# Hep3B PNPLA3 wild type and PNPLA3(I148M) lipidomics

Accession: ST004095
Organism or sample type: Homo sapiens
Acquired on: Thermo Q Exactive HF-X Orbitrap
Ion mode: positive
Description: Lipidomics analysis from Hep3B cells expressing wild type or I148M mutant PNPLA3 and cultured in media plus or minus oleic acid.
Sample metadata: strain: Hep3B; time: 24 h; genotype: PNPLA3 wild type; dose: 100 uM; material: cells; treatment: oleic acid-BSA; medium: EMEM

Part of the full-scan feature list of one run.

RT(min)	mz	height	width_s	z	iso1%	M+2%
13.23	1518.1433	1.2e6	15	1	79	-
13.23	1552.1297	1.1e6	15	-	-	-
13.23	1543.1483	8.9e5	7	-	-	-
13.23	571.4609	8.3e5	64	-	-	-
13.23	809.0836	8.2e5	12	-	-	-
13.25	1148.7673	1.3e6	6	1	86	-
13.25	755.4777	6.6e5	6	-	-	-
13.26	759.2222	7.5e6	15	1	62	39
13.26	1482.9028	2.0e6	7	1	83	48
13.28	809.6504	3.6e6	20	-	-	-
13.28	824.5567	2.9e6	25	-	-	-
13.28	840.5754	1.5e6	14	1	61	-
13.28	934.6377	8.5e5	5	-	-	-
13.28	1568.1598	6.8e5	10	-	-	-
13.28	767.7704	6.5e5	19	-	-	-
13.29	761.6694	1.0e6	6	-	-	-
13.29	805.6244	8.2e5	11	-	-	-
13.30	796.0754	9.5e5	7	-	-	-
13.32	891.5957	5.1e6	7	1	62	21
13.32	830.6376	1.9e6	20	1	55	-
13.32	913.5785	1.8e6	7	1	55	-
13.33	759.6364	1.7e6	17	-	-	-
13.33	804.6215	1.1e6	26	-	-	-
13.33	772.6409	8.9e5	21	1	42	-
13.33	876.5694	7.7e5	21	-	-	-
13.33	716.5529	7.1e5	63	-	-	-
13.35	1279.8248	4.6e6	6	1	66	37
13.35	798.5414	2.0e6	25	-	-	-
13.35	829.6784	1.3e6	13	-	-	-
13.35	729.6582	9.5e5	15	-	-	-
13.35	527.4346	6.4e5	22	-	-	-
13.37	818.6059	3.8e6	18	-	-	-
13.37	835.6023	3.0e6	26	-	-	-
13.38	1106.7554	2.3e6	7	1	68	35
13.38	1323.0420	8.6e5	5	1	84	-
13.38	1027.9126	7.5e5	23	1	80	-
13.39	1103.9405	2.2e6	4	1	80	26
13.39	1349.0597	1.7e6	8	1	85	46
13.39	760.5037	1.4e6	13	1	54	-
13.39	799.6010	1.2e6	21	-	-	-
13.39	1128.7373	6.4e5	4	1	70	-
13.41	563.4645	6.5e6	6	1	36	-
13.41	834.5979	5.3e6	39	-	-	-
13.41	558.5094	3.2e6	6	1	38	-
13.41	819.6082	2.0e6	15	-	-	-
13.41	771.6350	1.7e6	17	-	-	-
13.41	579.4382	1.6e6	5	1	35	-
13.41	1375.0745	1.5e6	10	1	67	-
13.41	850.5650	8.7e5	9	-	-	-
13.41	830.6817	6.9e5	12	-	-	-
13.41	746.6595	6.7e5	21	-	-	-
13.41	707.4979	6.1e5	5	-	-	-
13.42	1129.9558	4.9e6	6	1	81	37
13.42	806.5689	3.6e6	8	1	43	-
13.42	523.4719	1.8e6	6	-	-	-
13.42	512.4157	1.1e6	73	-	-	-
13.42	1309.8352	1.1e6	6	1	73	-
13.42	767.6024	7.4e5	13	-	-	-
13.44	986.7136	8.0e5	7	-	-	-
13.46	605.4541	8.4e6	8	1	39	13
13.46	285.2423	6.8e6	7	1	25	-
13.47	706.5381	3.0e6	16	-	-	-
13.47	1171.9459	1.2e6	6	1	68	40
13.47	813.5491	9.6e5	18	-	-	-
13.47	848.6169	8.8e5	17	-	-	-
13.47	1102.7227	8.8e5	7	1	79	-
13.47	1377.0810	7.3e5	9	-	-	-
13.49	549.4876	8.0e6	9	1	45	9
13.49	1080.7404	5.6e6	7	1	59	25
13.49	663.4534	2.6e6	61	-	-	-
13.49	1151.0157	1.5e6	6	1	72	41
13.49	672.5254	1.0e6	59	-	-	-
13.49	567.4981	9.3e5	7	-	-	-
13.49	850.6313	9.0e5	30	-	-	-
13.50	862.6314	4.0e6	15	1	57	-
13.50	688.5507	2.6e6	6	1	51	-
13.50	1205.9865	1.3e6	5	1	87	-
13.50	628.4995	1.3e6	64	-	-	-
13.50	1097.7662	1.1e6	7	1	53	-
13.50	617.5127	1.1e6	5	-	-	-
13.50	651.4503	6.8e5	6	-	-	-
13.51	639.4957	7.8e6	8	1	35	9
13.51	1232.0023	2.2e6	6	1	95	35
13.51	655.4693	2.1e6	7	1	55	36
13.51	707.5410	1.3e6	37	-	-	-
13.53	634.5403	8.4e6	8	1	51	12
13.53	820.5840	6.2e6	9	1	60	-
13.53	662.5348	6.2e5	5	-	-	-
13.55	361.2735	1.8e6	8	1	19	-
13.55	1253.8107	8.3e5	5	-	-	-
13.56	681.4849	6.8e6	9	1	42	14
13.56	643.5293	5.6e6	8	1	41	8
13.56	214.3698	1.2e6	21	-	-	-
13.56	934.6382	1.2e6	5	1	60	-
13.56	751.5938	1.1e6	16	-	-	-
13.56	625.5193	1.0e6	7	-	-	-
13.56	659.5131	9.2e5	36	-	-	-
13.56	778.6125	8.7e5	22	-	-	-
13.58	1258.0182	2.3e6	6	1	76	38
13.58	524.5401	2.1e6	7	1	31	-
13.58	780.5516	1.3e6	21	1	52	-
13.58	668.6170	1.1e6	53	-	-	-
13.58	617.5500	1.0e6	10	1	47	-
13.58	1364.0783	9.2e5	14	-	-	-
13.58	818.5683	6.3e5	6	-	-	-
13.58	1583.1829	6.2e5	8	-	-	-
13.59	797.6537	3.7e6	23	1	60	-
13.59	591.5342	2.8e6	10	1	45	16
13.59	577.5114	1.4e6	5	-	-	-
13.59	653.5494	1.0e6	8	1	41	-
13.59	287.2369	7.2e5	7	-	-	-
13.59	677.4668	7.1e5	15	-	-	-
13.59	341.2956	6.4e5	13	-	-	-
13.59	803.6632	6.2e5	15	-	-	-
13.59	1534.1768	6.1e5	20	-	-	-
13.60	702.5427	5.2e6	11	1	42	12
13.60	1557.1666	1.1e6	6	1	50	-
13.60	1483.9344	1.1e6	4	-	-	-
13.60	1149.7988	1.1e6	6	1	57	-
13.60	1197.9615	8.2e5	10	-	-	-
13.60	1564.1288	7.9e5	5	1	91	102
13.60	1519.1509	7.6e5	12	-	-	-
13.60	1528.1342	7.4e5	5	1	108	-
13.60	1570.1773	7.2e5	12	1	118	-
13.60	808.5203	6.3e5	6	-	-	-
13.62	629.5502	8.3e6	8	1	39	-
13.62	792.5508	5.5e6	9	1	52	-
13.62	1132.7716	4.0e6	7	1	69	30
13.62	1540.1319	1.8e6	7	1	126	77
13.62	1502.1172	1.2e6	6	1	90	-
13.62	1363.0753	1.1e6	10	-	-	-
13.62	1532.1572	7.0e5	8	-	-	-
13.62	1402.0935	6.8e5	17	-	-	-
13.64	754.5353	2.1e6	8	1	42	-
13.64	1544.1635	1.5e6	9	1	109	-
13.64	799.6603	9.4e5	15	-	-	-
13.64	1582.1772	6.4e5	10	-	-	-
13.65	691.5270	7.7e6	7	1	43	12
13.65	313.2735	5.0e6	17	1	19	-
13.65	770.6036	3.0e6	14	-	-	-
13.65	1155.9709	2.5e6	5	1	85	-
13.65	696.6495	1.2e6	9	1	55	-
13.65	387.2892	1.1e6	8	1	35	-
13.65	760.6671	9.7e5	4	-	-	-
13.65	861.6176	7.5e5	24	-	-	-
13.66	1181.9867	8.2e6	13	1	77	35
13.66	669.5453	3.6e6	7	1	41	-
13.66	728.5591	3.1e6	9	1	46	9
13.66	707.5002	2.4e6	7	1	44	-
13.66	774.6673	1.2e6	18	-	-	-
13.66	1284.0333	9.8e5	7	1	75	-
13.66	1389.0899	9.5e5	16	1	73	-
13.66	868.6063	8.8e5	20	1	66	-
13.66	780.9417	8.4e5	21	1	51	-
13.66	768.3360	8.1e5	21	-	-	-
13.68	1177.0312	1.3e6	13	1	72	52
13.68	214.3681	1.1e6	10	-	-	-
13.69	312.2612	2.4e6	15	-	-	-
13.71	1203.0470	2.5e6	6	1	94	37
13.71	593.5138	1.9e6	6	1	48	-
13.71	804.5730	9.4e5	11	1	50	-
13.72	1223.9773	1.4e6	9	1	76	-
13.72	712.5872	1.1e6	6	1	49	-
13.72	723.5102	8.5e5	13	-	-	-
13.72	468.3893	6.7e5	73	-	-	-
13.72	237.2212	6.7e5	6	-	-	-
13.74	1263.8304	3.0e6	5	1	82	30
13.74	584.4728	1.3e6	67	-	-	-
13.74	772.6425	1.1e6	13	-	-	-
13.74	774.5349	9.7e5	7	-	-	-
13.74	1280.8535	6.6e5	4	1	51	-
13.75	822.5978	5.8e6	12	1	55	-
13.77	687.6311	1.3e6	59	-	-	-
13.81	864.6480	8.7e6	27	1	56	20
13.81	771.6371	2.4e6	21	-	-	-
13.81	970.7190	2.2e6	7	1	52	18
13.81	890.6373	1.5e6	10	1	46	-
13.81	847.6902	9.1e5	12	1	51	-
13.81	683.6570	7.6e5	64	-	-	-
13.81	730.6606	6.7e5	6	-	-	-
13.81	992.7020	6.7e5	6	-	-	-
13.83	820.6219	4.1e6	26	-	-	-
13.83	1106.7562	3.7e6	6	1	72	33
13.83	918.6873	9.1e5	6	1	67	-
13.83	551.5586	7.6e5	6	-	-	-
13.83	1001.9054	6.6e5	29	-	-	-
13.83	1440.8940	6.5e5	5	1	66	-
13.84	1181.0394	3.4e6	6	1	78	38
13.84	604.5066	1.6e6	6	1	34	-
13.84	530.5295	1.1e6	6	1	47	-
13.84	688.5211	8.6e5	42	-	-	-
13.84	1154.0771	8.5e5	5	1	95	-
13.84	1123.7835	7.3e5	7	1	69	-
13.84	1128.7383	7.1e5	5	1	63	-
13.86	794.6057	5.7e6	18	1	54	-
13.86	610.5858	3.1e6	7	1	32	-
13.86	824.6147	2.5e6	20	1	50	-
13.86	313.2736	2.2e6	7	1	21	-
13.86	842.5913	1.5e6	10	1	42	-
13.86	264.2686	1.2e6	6	-	-	-
